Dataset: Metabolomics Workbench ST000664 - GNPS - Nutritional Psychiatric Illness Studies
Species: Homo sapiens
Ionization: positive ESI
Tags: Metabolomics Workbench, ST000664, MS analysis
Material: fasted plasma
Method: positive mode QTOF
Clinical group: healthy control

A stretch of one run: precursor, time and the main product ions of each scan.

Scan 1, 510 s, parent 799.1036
{217.0178, 67}
{393.0334, 4}
{411.0454, 100}
{587.0682, 6}
{605.0739, 30}
{799.1019, 15}

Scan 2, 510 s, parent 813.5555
{184.0732, 47}
{217.0177, 66}
{619.5240, 100}
{633.6305, 5}
{795.6892, 15}
{813.5524, 9}

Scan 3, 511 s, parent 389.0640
{116.9686, 29}
{134.9788, 5}
{195.0364, 100}
{371.0542, 19}
{389.0630, 8}

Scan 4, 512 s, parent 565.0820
{116.9684, 4}
{195.0361, 28}
{268.9499, 4}
{310.9950, 5}
{329.0083, 12}
{353.0442, 3}
{371.0538, 100}
{565.0828, 7}

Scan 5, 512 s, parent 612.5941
{264.2693, 20}
{310.3054, 3}
{313.2721, 47}
{339.2924, 54}
{575.6926, 2}
{577.5162, 100}
{580.9872, 2}
{594.6053, 3}
{595.5218, 6}
{595.5540, 7}
{612.6017, 25}

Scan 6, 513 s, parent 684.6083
{70.0675, 1}
{88.0773, 28}
{264.2700, 2}
{265.2499, 1}
{280.2579, 1}
{282.2792, 1}
{298.2696, 1}
{316.2847, 1}
{368.3800, 1}
{369.3396, 1}
{429.0869, 1}
{439.3377, 1}
{630.6042, 1}
{648.6284, 4}
{649.5735, 1}
{666.6396, 11}
{682.4346, 1}
{684.6150, 100}

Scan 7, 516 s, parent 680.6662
{59.0631, 12}
{236.2366, 1}
{369.3523, 1}
{383.3197, 1}
{407.3193, 1}
{427.0151, 1}
{439.2019, 2}
{495.2663, 8}
{551.3309, 8}
{565.5295, 1}
{604.6038, 4}
{607.3912, 13}
{621.0345, 2}
{662.6351, 1}
{663.4507, 39}
{680.6626, 100}

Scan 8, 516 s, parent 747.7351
{184.0755, 2}
{262.2517, 13}
{264.2695, 11}
{600.6038, 4}
{612.6080, 10}
{630.6125, 100}
{648.6272, 29}
{747.7258, 22}

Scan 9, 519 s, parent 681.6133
{59.0628, 25}
{370.3560, 1}
{426.9990, 1}
{495.2673, 3}
{496.2641, 6}
{552.3333, 7}
{576.5079, 1}
{605.6055, 1}
{607.3796, 1}
{607.4037, 1}
{608.3979, 8}
{618.6155, 1}
{621.0369, 1}
{623.5818, 1}
{663.6313, 1}
{664.4510, 32}
{679.3990, 1}
{681.6066, 100}

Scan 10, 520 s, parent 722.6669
{59.0623, 4}
{83.0887, 2}
{100.1129, 25}
{282.2786, 4}
{321.2084, 6}
{322.2168, 3}
{323.2188, 3}
{369.3561, 5}
{404.3213, 3}
{432.3556, 2}
{451.2261, 2}
{453.2228, 1}
{607.5657, 15}
{662.5149, 13}
{705.4752, 2}
{705.5015, 9}
{720.2964, 1}
{722.6663, 100}

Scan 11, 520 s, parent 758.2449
{147.0661, 11}
{184.0737, 48}
{207.0322, 8}
{221.0833, 23}
{266.9989, 6}
{281.0508, 100}
{295.1048, 5}
{299.0600, 8}
{326.9664, 9}
{341.0190, 48}
{355.0686, 34}
{359.0237, 6}
{369.1197, 3}
{415.0372, 37}
{429.0884, 56}
{475.0049, 4}
{503.1083, 81}
{741.1865, 3}

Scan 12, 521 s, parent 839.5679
{184.0715, 5}
{217.0173, 37}
{645.5389, 100}
{656.6272, 9}
{762.5123, 7}
{774.5345, 5}
{780.6139, 21}
{781.5446, 3}
{792.5413, 2}
{792.5785, 2}

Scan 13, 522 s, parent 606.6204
{95.0840, 1}
{195.0383, 2}
{217.0174, 3}
{266.2849, 24}
{268.2737, 1}
{284.2906, 3}
{340.3582, 8}
{340.3800, 1}
{411.0395, 1}
{412.0559, 1}
{588.6036, 26}
{589.4773, 1}
{589.5612, 1}
{604.6003, 1}
{604.6315, 1}
{606.6118, 100}

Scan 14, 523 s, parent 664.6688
{59.0631, 6}
{264.2722, 10}
{265.2723, 13}
{278.2922, 5}
{279.2850, 11}
{280.2919, 4}
{369.3386, 4}
{369.3631, 4}
{439.2059, 3}
{496.2648, 8}
{552.3231, 9}
{587.0486, 3}
{608.3979, 11}
{628.6080, 7}
{628.6314, 5}
{629.5310, 17}
{646.6354, 100}
{647.5335, 11}

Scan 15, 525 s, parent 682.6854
{59.0622, 14}
{367.3313, 4}
{369.3425, 4}
{496.2821, 4}
{497.2691, 6}
{552.3297, 3}
{601.5977, 3}
{609.4067, 7}
{619.5881, 4}
{619.6266, 11}
{622.9200, 3}
{624.6232, 6}
{637.6333, 6}
{664.6285, 14}
{665.4348, 10}
{665.4648, 17}
{665.4873, 5}
{682.6818, 100}

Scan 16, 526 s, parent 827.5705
{184.0721, 19}
{217.0178, 63}
{633.5436, 92}
{659.5931, 2}
{684.6371, 3}
{709.5328, 3}
{765.5806, 5}
{767.5552, 4}
{767.5887, 5}
{767.6222, 7}
{767.6418, 5}
{768.5741, 4}
{768.5943, 5}
{768.6255, 3}
{769.6149, 4}
{769.6502, 2}
{809.7032, 7}
{827.5735, 100}

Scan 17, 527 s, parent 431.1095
{116.9678, 13}
{134.9802, 3}
{195.0354, 66}
{237.0820, 100}
{431.1116, 7}

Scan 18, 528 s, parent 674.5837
{235.2166, 1}
{264.2616, 2}
{336.3260, 7}
{532.8758, 2}
{630.9949, 1}
{656.4872, 1}
{656.6578, 8}
{674.5923, 100}

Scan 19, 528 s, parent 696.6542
{59.0628, 10}
{100.1133, 4}
{233.2351, 3}
{287.2731, 3}
{293.2125, 5}
{311.2205, 3}
{369.3549, 39}
{579.5258, 11}
{580.5565, 3}
{581.5405, 100}
{679.4268, 5}
{679.4540, 4}
{679.5527, 6}
{679.5847, 6}

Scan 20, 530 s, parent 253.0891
{59.0629, 44}
{88.9369, 4}
{114.9525, 3}
{116.9683, 79}
{134.9783, 7}
{152.9883, 3}
{195.0362, 100}
{253.0883, 13}

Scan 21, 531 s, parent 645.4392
{341.3053, 14}
{342.3083, 39}
{343.3114, 43}
{344.3137, 23}
{608.5663, 6}
{609.5709, 10}
{610.5752, 100}
{628.5841, 6}
{645.4417, 20}

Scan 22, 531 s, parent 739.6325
{59.0623, 4}
{100.1117, 2}
{338.2125, 2}
{339.2050, 2}
{341.2927, 1}
{341.3179, 1}
{356.2133, 1}
{363.2957, 1}
{412.2250, 2}
{413.2500, 2}
{608.5551, 2}
{608.5789, 4}
{647.5626, 22}
{679.4796, 3}
{721.6610, 4}
{721.6836, 2}
{722.5988, 1}
{739.6245, 100}

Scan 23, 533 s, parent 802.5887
{184.0729, 30}
{185.0752, 5}
{195.0343, 2}
{261.0792, 2}
{267.2678, 8}
{341.3048, 54}
{359.3142, 75}
{427.2504, 100}
{483.3844, 11}
{608.5709, 3}
{784.6904, 2}
{785.5562, 10}
{785.5935, 3}
{802.5969, 21}

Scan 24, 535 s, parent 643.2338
{267.2689, 5}
{268.2718, 3}
{341.3047, 55}
{342.3085, 40}
{606.6241, 4}
{607.5634, 55}
{608.5666, 100}
{609.6016, 6}
{609.9708, 5}
{610.1841, 11}
{610.3763, 6}
{610.5608, 5}
{625.5763, 2}
{626.5791, 6}

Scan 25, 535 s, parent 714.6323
{88.0765, 15}
{89.0781, 4}
{267.2676, 8}
{341.3064, 12}
{369.3509, 5}
{413.3241, 8}
{551.5010, 2}
{607.5690, 27}
{608.5609, 6}
{626.5920, 2}
{679.5829, 100}
{697.5989, 8}
{714.6321, 81}

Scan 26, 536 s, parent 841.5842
{217.0176, 54}
{647.5561, 100}
{841.5828, 72}

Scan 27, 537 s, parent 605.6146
{195.0334, 4}
{217.0169, 100}
{218.0250, 23}
{264.2750, 9}
{265.2700, 9}
{271.2177, 3}
{411.0452, 62}
{411.3670, 2}
{412.0473, 19}
{412.0708, 5}
{442.3057, 4}
{550.3160, 2}
{570.3516, 3}
{587.5725, 3}
{587.6033, 3}
{588.3343, 2}
{588.5968, 6}
{603.6285, 3}

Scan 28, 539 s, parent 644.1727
{341.3054, 16}
{342.3091, 23}
{343.3122, 8}
{607.5662, 6}
{608.5677, 84}
{609.5715, 100}
{627.5818, 2}

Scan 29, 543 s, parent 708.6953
{59.0621, 11}
{264.2685, 1}
{385.3436, 1}
{409.3301, 4}
{411.3406, 1}
{435.3369, 1}
{437.3566, 1}
{549.4884, 1}
{593.5388, 1}
{603.5262, 2}
{632.6334, 3}
{648.5677, 1}
{649.5575, 1}
{650.6293, 1}
{673.6076, 1}
{691.4794, 1}
{691.6259, 1}
{708.6921, 100}

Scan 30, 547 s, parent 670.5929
{264.2775, 2}
{278.2849, 3}
{313.2736, 41}
{341.3048, 50}
{369.3046, 5}
{397.3241, 3}
{411.3411, 2}
{425.3491, 2}
{551.4835, 2}
{565.5151, 5}
{579.5197, 2}
{579.5391, 9}
{622.6371, 2}
{635.5553, 2}
{635.5961, 8}
{653.5467, 4}
{653.5881, 7}
{670.6024, 100}

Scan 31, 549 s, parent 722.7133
{59.0626, 12}
{147.1159, 1}
{161.1328, 1}
{264.2686, 1}
{287.2722, 1}
{303.2321, 1}
{367.3351, 1}
{369.3509, 22}
{607.5459, 1}
{607.5757, 2}
{623.6501, 2}
{646.6481, 4}
{664.6815, 1}
{671.5769, 3}
{704.6712, 1}
{704.7014, 1}
{705.4952, 1}
{722.7104, 100}

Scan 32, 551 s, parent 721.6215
{59.0625, 25}
{268.2949, 6}
{268.3092, 5}
{397.2750, 9}
{451.2182, 48}
{579.5204, 10}
{580.5363, 40}
{604.6327, 34}
{622.6463, 100}

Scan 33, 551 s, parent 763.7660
{59.0627, 6}
{184.0731, 5}
{264.2695, 17}
{282.2737, 3}
{616.6409, 3}
{628.6356, 7}
{646.6453, 100}
{664.6583, 24}
{763.7631, 19}

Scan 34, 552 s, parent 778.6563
{193.0186, 3}
{209.0114, 3}
{221.0484, 18}
{237.0426, 6}
{461.2953, 6}
{473.3276, 24}
{491.3266, 4}
{491.3479, 6}
{679.6675, 4}
{713.5628, 3}
{725.5621, 3}
{725.6066, 4}
{725.6269, 4}
{731.5792, 5}
{743.6220, 100}
{761.6046, 7}
{761.6358, 13}
{778.6545, 76}

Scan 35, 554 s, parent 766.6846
{100.1130, 11}
{184.0753, 3}
{467.3747, 9}
{493.3785, 10}
{493.4139, 3}
{577.5187, 4}
{580.5342, 4}
{581.5253, 3}
{581.5511, 6}
{648.5481, 3}
{649.6545, 7}
{666.6823, 2}
{667.6778, 13}
{681.6140, 24}
{748.6998, 3}
{748.7599, 4}
{749.6251, 4}
{766.6821, 100}

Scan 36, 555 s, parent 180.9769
{61.0680, 7}
{71.9539, 4}
{98.9767, 100}
{103.1193, 11}
{105.0342, 11}
{120.9691, 12}
{140.0037, 26}
{140.0275, 10}
{163.0723, 3}
{164.1374, 8}
{180.9760, 42}

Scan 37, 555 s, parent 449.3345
{59.0623, 84}
{60.0649, 3}
{116.9653, 15}
{195.0361, 77}
{196.0413, 30}
{197.0409, 15}
{217.0192, 8}
{244.8184, 3}
{253.0896, 14}
{254.9866, 4}
{255.0946, 49}
{255.1470, 8}
{361.0324, 13}
{368.3064, 7}
{373.0806, 13}
{388.9810, 27}
{391.0686, 7}
{449.3372, 100}

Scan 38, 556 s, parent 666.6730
{265.2845, 1}
{266.2864, 1}
{280.3021, 2}
{284.2915, 2}
{294.3155, 1}
{298.3147, 2}
{302.3084, 2}
{312.3246, 2}
{316.3210, 1}
{368.3924, 2}
{369.3474, 14}
{382.4102, 2}
{630.6526, 3}
{631.5367, 1}
{648.6604, 52}
{648.7214, 1}
{649.5156, 2}
{666.6724, 100}

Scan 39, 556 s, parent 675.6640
{360.3520, 39}
{638.5792, 3}
{640.6256, 100}
{642.2866, 6}
{658.6390, 5}
{675.6579, 7}

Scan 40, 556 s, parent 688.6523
{161.1263, 1}
{179.1827, 2}
{215.1856, 2}
{227.1211, 1}
{259.2421, 2}
{273.2520, 1}
{303.2274, 5}
{304.2275, 2}
{319.2209, 4}
{364.3329, 2}
{369.3492, 38}
{397.2141, 5}
{415.2256, 2}
{483.3676, 2}
{653.4705, 2}
{653.6329, 2}
{671.5680, 4}
{688.6535, 100}

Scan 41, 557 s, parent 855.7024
{116.9676, 3}
{134.9801, 1}
{184.0717, 3}
{195.0355, 54}
{196.0405, 17}
{197.0423, 5}
{495.2412, 1}
{582.4915, 2}
{626.5581, 1}
{680.6113, 2}
{681.6125, 2}
{692.6743, 3}
{793.5421, 2}
{795.5517, 9}
{795.5945, 2}
{796.6245, 2}
{796.6723, 2}
{855.6981, 100}

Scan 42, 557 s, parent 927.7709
{59.0632, 2}
{184.0758, 1}
{269.9701, 1}
{614.4680, 1}
{616.5005, 1}
{627.5017, 1}
{629.4954, 1}
{640.6203, 1}
{733.5266, 1}
{733.5572, 5}
{865.5549, 2}
{867.5527, 10}
{868.7363, 1}
{891.5929, 3}
{892.7585, 5}
{910.6871, 2}
{910.7936, 1}
{927.7633, 100}

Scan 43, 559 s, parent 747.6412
{59.0632, 5}
{88.0769, 21}
{89.0803, 6}
{90.0804, 1}
{184.0763, 3}
{184.0840, 4}
{195.0342, 1}
{360.3283, 2}
{370.3550, 2}
{553.6133, 11}
{640.6105, 7}
{641.6187, 4}
{641.6420, 11}
{681.6206, 7}
{687.6316, 8}
{687.6425, 5}
{703.6134, 2}
{747.6415, 100}

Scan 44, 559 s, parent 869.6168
{217.0178, 44}
{675.5836, 100}
{809.5499, 2}
{811.6702, 4}
{869.6160, 75}

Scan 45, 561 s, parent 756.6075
{100.1131, 1}
{184.0764, 1}
{337.2416, 21}
{355.2517, 3}
{397.2866, 2}
{416.3025, 1}
{696.5836, 34}
{714.5993, 1}
{756.6031, 100}

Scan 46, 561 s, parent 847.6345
{116.9662, 5}
{195.0358, 100}
{602.5268, 2}
{680.6002, 5}
{680.6338, 4}
{730.7073, 3}
{847.6362, 45}

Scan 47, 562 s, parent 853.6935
{116.9676, 5}
{195.0356, 100}
{196.0382, 16}
{659.6490, 4}
{793.5370, 2}
{793.5808, 4}

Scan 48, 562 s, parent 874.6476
{184.0726, 2}
{217.0173, 51}
{575.5047, 5}
{577.5258, 2}
{601.5230, 3}
{680.6199, 100}
{874.6508, 98}

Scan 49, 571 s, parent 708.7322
{59.0636, 10}
{88.0774, 2}
{257.2285, 1}
{295.2238, 4}
{305.2597, 7}
{367.3299, 3}
{369.3538, 23}
{411.3557, 5}
{411.3720, 1}
{593.5361, 10}
{593.5726, 4}
{648.4131, 1}
{673.5826, 13}
{673.6114, 9}
{673.6376, 3}
{691.4778, 5}
{703.5974, 1}
{708.7252, 100}

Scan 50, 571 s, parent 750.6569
{88.0774, 4}
{451.3454, 5}
{479.4202, 15}
{491.4024, 4}
{493.4254, 5}
{493.4420, 4}
{505.4232, 5}
{507.4366, 10}
{519.4274, 4}
{522.5320, 4}
{533.4594, 3}
{535.4811, 5}
{549.4844, 8}
{561.4851, 6}
{589.5098, 3}
{651.6821, 5}
{732.7288, 7}
{750.6530, 100}

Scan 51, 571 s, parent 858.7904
{184.0734, 5}
{195.0363, 4}
{545.4650, 3}
{547.4698, 100}
{549.4863, 42}
{559.4296, 2}
{571.4750, 2}
{573.4861, 2}
{575.5067, 13}
{585.4494, 2}
{763.4974, 4}
{775.5219, 3}
{793.5546, 4}
{798.4961, 3}
{841.6921, 27}
{855.9778, 3}
{858.7923, 16}

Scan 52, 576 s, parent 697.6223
{59.0639, 10}
{400.3626, 1}
{580.5048, 3}
{580.5326, 3}
{582.5453, 13}
{582.5867, 1}
{679.6906, 2}
{680.4968, 2}
{697.6176, 100}

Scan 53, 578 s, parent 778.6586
{193.0150, 4}
{209.0090, 4}
{221.0474, 22}
{237.0431, 7}
{397.3640, 4}
{461.2932, 5}
{473.3297, 26}
{491.3396, 5}
{507.4370, 3}
{577.4999, 5}
{663.6283, 18}
{713.5746, 8}
{725.6002, 8}
{743.6187, 92}
{760.7485, 20}
{761.6146, 4}
{761.6454, 12}
{778.6634, 100}

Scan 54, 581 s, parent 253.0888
{59.0630, 45}
{88.9369, 3}
{114.9533, 3}
{116.9684, 77}
{134.9789, 7}
{152.9885, 3}
{195.0360, 100}
{253.0882, 10}

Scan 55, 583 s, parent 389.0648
{116.9680, 31}
{134.9783, 5}
{195.0363, 100}
{371.0545, 18}
{389.0609, 5}

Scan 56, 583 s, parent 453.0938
{195.0346, 4}
{217.0166, 38}
{217.1116, 4}
{240.1514, 2}
{258.9243, 2}
{259.0641, 100}
{392.9415, 4}
{392.9837, 2}
{393.1586, 3}
{453.0956, 34}

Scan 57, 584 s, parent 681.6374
{255.2142, 2}
{341.3042, 2}
{369.3480, 7}
{370.3602, 10}
{397.3730, 3}
{495.2635, 9}
{496.2677, 17}
{552.3301, 21}
{607.3753, 5}
{608.3882, 23}
{608.4177, 5}
{663.6052, 3}
{663.6290, 7}
{663.6557, 3}
{664.4533, 100}

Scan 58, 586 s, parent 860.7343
{549.4846, 78}
{551.5001, 11}
{573.4797, 2}
{575.5150, 2}
{577.5131, 6}
{587.4698, 3}
{843.7008, 15}
{860.7274, 100}

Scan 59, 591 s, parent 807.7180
{59.0633, 10}
{184.0740, 3}
{510.4469, 1}
{522.5011, 1}
{524.5254, 1}
{548.4850, 1}
{564.5019, 1}
{722.4639, 1}
{748.5000, 1}
{748.5439, 1}
{789.7084, 1}
{789.7800, 1}
{790.6268, 1}
{790.6979, 1}
{790.7383, 1}
{790.7617, 1}
{805.1486, 1}
{807.7164, 100}

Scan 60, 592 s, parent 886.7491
{313.2753, 1}
{551.4933, 2}
{573.4810, 2}
{575.5012, 66}
{577.5170, 50}
{599.4976, 2}
{601.5164, 1}
{603.5396, 3}
{613.4796, 3}
{851.7090, 2}
{869.7163, 24}
{886.7419, 100}

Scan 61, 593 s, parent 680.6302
{369.3478, 3}
{409.3836, 2}
{439.1938, 2}
{439.2113, 2}
{495.2641, 13}
{551.3256, 13}
{607.3840, 18}
{621.0336, 2}
{645.5823, 1}
{663.4518, 61}
{680.6248, 100}

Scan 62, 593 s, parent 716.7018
{59.0624, 15}
{161.1408, 4}
{356.9930, 3}
{369.3430, 3}
{369.3592, 2}
{370.3553, 3}
{411.3156, 4}
{425.3307, 6}
{523.4299, 4}
{575.5034, 17}
{619.4368, 7}
{627.2786, 2}
{681.5157, 5}
{681.6569, 6}
{699.5818, 20}
{699.6262, 3}
{699.6458, 4}
{716.7005, 100}

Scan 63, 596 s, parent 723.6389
{59.0635, 11}
{341.2522, 1}
{426.4110, 1}
{608.5375, 1}
{608.5649, 1}
{641.5500, 1}
{663.3993, 1}
{663.4229, 1}
{663.5229, 2}
{664.4793, 2}
{687.7261, 1}
{705.7286, 6}
{705.7720, 3}
{706.4705, 1}
{706.5101, 5}
{723.6334, 100}

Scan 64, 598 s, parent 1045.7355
{116.9681, 6}
{195.0354, 100}
{823.6633, 2}
{850.6883, 7}
{851.6982, 21}
{851.7372, 4}
{1045.7417, 74}

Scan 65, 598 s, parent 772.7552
{184.0701, 17}
{250.2479, 3}
{252.2654, 26}
{453.3469, 3}
{481.4141, 3}
{490.4933, 100}
{492.4808, 4}
{492.5340, 4}
{509.4585, 6}
{518.5229, 4}
{755.6091, 4}
{755.6224, 6}
{772.7513, 26}

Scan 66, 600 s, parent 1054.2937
{184.0699, 9}
{185.0742, 2}
{221.0837, 4}
{253.0962, 3}
{281.0525, 7}
{295.1062, 4}
{341.0169, 13}
{355.0609, 6}
{355.0848, 5}
{415.0361, 4}
{429.0760, 2}
{429.1082, 5}
{503.0984, 5}
{503.1192, 4}
{849.6985, 7}
{1036.9032, 4}
{1037.2532, 2}
{1054.2947, 100}

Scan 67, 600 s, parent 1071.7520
{116.9681, 5}
{195.0364, 100}
{849.6962, 6}
{877.7060, 10}
{877.7546, 4}
{899.7115, 2}
{925.7351, 2}
{1071.7565, 99}

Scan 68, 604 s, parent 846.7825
{546.4578, 34}
{547.4656, 58}
{548.4745, 77}
{549.4797, 100}
{550.4900, 70}
{551.4934, 70}
{572.4739, 38}
{573.4797, 58}
{574.4893, 44}
{575.4925, 60}
{576.5009, 16}
{577.5076, 20}
{600.5041, 50}
{601.5104, 71}
{602.5176, 16}
{603.5201, 24}
{811.7021, 18}
{829.7181, 82}

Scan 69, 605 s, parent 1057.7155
{116.9691, 10}
{195.0361, 96}
{863.6987, 26}
{863.7269, 9}
{875.7000, 24}
{875.7263, 6}
{875.7497, 4}
{899.6835, 9}
{899.7192, 11}
{899.7559, 4}
{975.7324, 12}
{975.7745, 10}
{979.6218, 4}
{997.5890, 4}
{997.6801, 6}
{1022.7393, 4}
{1041.0206, 3}
{1057.7075, 100}

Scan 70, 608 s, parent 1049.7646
{116.9685, 5}
{195.0353, 100}
{196.0392, 18}
{197.0440, 3}
{875.7072, 3}
{876.7075, 3}
{891.6669, 3}
{901.7251, 6}
{989.6710, 2}
{990.6311, 2}
{1049.7616, 87}

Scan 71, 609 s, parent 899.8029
{59.0630, 13}
{262.2242, 4}
{263.2328, 4}
{576.5032, 4}
{577.5095, 4}
{597.4886, 4}
{598.4905, 23}
{599.4932, 57}
{600.5016, 76}
{601.5099, 83}
{602.5159, 93}
{603.5259, 54}
{604.5260, 48}
{605.5446, 5}
{626.5208, 4}
{864.7427, 13}
{882.7533, 100}
{896.8881, 5}

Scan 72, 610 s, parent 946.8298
{293.2270, 4}
{311.2369, 7}
{337.2744, 4}
{339.2884, 5}
{599.5044, 14}
{601.5178, 100}
{603.5368, 2}
{623.5019, 3}
{625.5162, 13}
{627.5326, 4}
{647.5019, 35}
{649.5185, 33}
{651.5325, 3}
{673.5172, 3}
{911.7471, 3}
{929.7598, 29}
{943.7491, 4}

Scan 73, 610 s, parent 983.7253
{601.5174, 5}
{647.4984, 4}
{649.5153, 2}
{825.6940, 21}
{876.7133, 3}
{901.7209, 100}
{925.7245, 20}

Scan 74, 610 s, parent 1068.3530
{147.0677, 1}
{184.0746, 1}
{195.0358, 2}
{207.0319, 2}
{221.0832, 11}
{281.0524, 3}
{295.1025, 9}
{355.0713, 1}
{369.1181, 12}
{443.1352, 1}
{517.1618, 2}
{825.6989, 2}
{852.7065, 1}
{875.7326, 1}
{901.7132, 1}
{925.6993, 1}
{1051.3444, 1}
{1068.3462, 100}
